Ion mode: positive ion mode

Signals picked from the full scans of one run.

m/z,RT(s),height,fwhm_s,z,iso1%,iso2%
711.193,343,3.3e1,3,-,-,-
493.139,343,1.9e1,4,-,-,-
171.995,344,2.3e1,9,-,-,-
169.981,344,2.1e1,9,-,-,-
771.211,345,5.3e1,5,-,-,-
229.143,345,1.6e1,3,-,-,-
772.228,345,2.2e1,4,-,-,-
285.170,345,1.9e1,4,-,-,-
331.084,347,3.2e1,3,-,-,-
114.973,347,1.2e1,8,-,-,-
430.008,347,1.0e1,2,-,-,-
100.506,347,9.1e0,6,-,-,-
115.968,347,1.6e1,5,-,-,-
158.008,347,1.1e1,6,-,-,-
241.888,349,1.4e1,5,-,-,-
111.983,349,2.5e1,6,-,-,-
112.963,349,1.1e1,9,-,-,-
112.960,350,1.5e1,5,-,-,-
110.022,350,1.3e1,4,-,-,-
111.522,350,1.1e1,4,-,-,-
141.963,351,4.6e1,13,-,-,-
145.931,352,1.2e1,9,-,-,-
139.988,352,1.1e1,5,-,-,-
329.990,354,2.0e1,3,-,-,-
112.956,354,1.1e1,15,-,-,-
139.037,354,3.2e1,4,-,-,-
121.029,354,1.8e1,3,-,-,-
278.988,355,1.0e1,3,-,-,-
186.962,357,4.1e1,6,-,-,-
159.965,357,1.6e1,6,-,-,-
100.509,357,1.1e1,14,-,-,-
141.961,357,4.3e1,8,-,-,-
112.018,357,2.2e1,3,-,-,-
154.988,357,1.8e1,4,-,-,-
1278.930,357,9.1e0,4,-,-,-
169.977,358,1.6e1,6,-,-,-
156.976,360,1.8e1,5,-,-,-
112.016,361,2.8e1,25,-,-,-
159.966,362,1.4e1,6,-,-,-
169.983,362,1.4e1,5,-,-,-
139.996,363,1.0e1,3,-,-,-
100.508,364,1.5e1,6,-,-,-
154.988,365,1.2e1,3,-,-,-
171.995,366,1.9e1,8,-,-,-
241.888,366,1.2e1,10,-,-,-
689.215,368,4.2e1,6,-,-,-
115.966,368,1.8e1,10,-,-,-
143.960,369,1.3e1,4,-,-,-
169.983,370,1.5e1,5,-,-,-
236.941,371,1.4e1,6,-,-,-
100.509,372,1.3e1,5,-,-,-
112.957,372,9.1e0,3,-,-,-
112.016,373,3.0e1,11,-,-,-
145.936,374,1.6e1,16,-,-,-
171.992,376,1.8e1,8,-,-,-
689.211,378,2.4e1,4,-,-,-
114.972,378,1.6e1,5,-,-,-
154.991,379,1.9e1,15,-,-,-
112.959,379,1.3e1,9,-,-,-
241.884,379,1.1e1,4,-,-,-
481.317,380,4.1e1,4,-,-,-
430.137,380,3.6e1,3,-,-,-
301.255,380,2.4e1,3,-,-,-
179.146,380,1.5e1,6,-,-,-
115.969,380,1.5e1,5,-,-,-
142.966,380,1.0e1,4,-,-,-
715.314,380,1.0e1,4,-,-,-
159.970,381,1.7e1,7,-,-,-
669.188,382,3.9e1,2,-,-,-
171.997,382,1.5e1,4,-,-,-
100.509,382,1.4e1,8,-,-,-
182.962,383,1.0e1,2,-,-,-
605.301,385,2.0e1,3,1,35,-
547.295,385,3.0e1,3,1,47,-
112.018,386,2.3e1,5,-,-,-
115.966,386,2.2e1,31,-,-,-
114.972,387,1.7e1,6,-,-,-
139.992,387,1.4e1,9,-,-,-
154.998,387,1.1e1,6,-,-,-
111.987,388,3.1e1,18,-,-,-
112.962,388,1.7e1,9,-,-,-
166.088,389,2.1e1,2,-,-,-
159.963,389,1.3e1,7,-,-,-
141.960,390,3.6e1,9,-,-,-
156.964,390,1.2e1,6,-,-,-
171.991,392,1.5e1,4,-,-,-
141.962,392,4.6e1,25,-,-,-
128.952,393,5.2e1,5,-,-,-
139.989,393,1.4e1,3,-,-,-
171.996,395,1.6e1,9,-,-,-
154.992,395,2.6e1,8,-,-,-
100.508,395,1.5e1,4,-,-,-
549.309,397,3.7e1,4,-,-,-
315.230,397,2.1e1,4,-,-,-
169.979,397,2.0e1,11,-,-,-
800.289,398,1.8e1,3,1,56,-
549.316,398,2.9e1,5,-,-,-
171.994,398,1.3e1,6,-,-,-
141.960,399,3.9e1,4,-,-,-
241.880,400,1.3e1,3,-,-,-
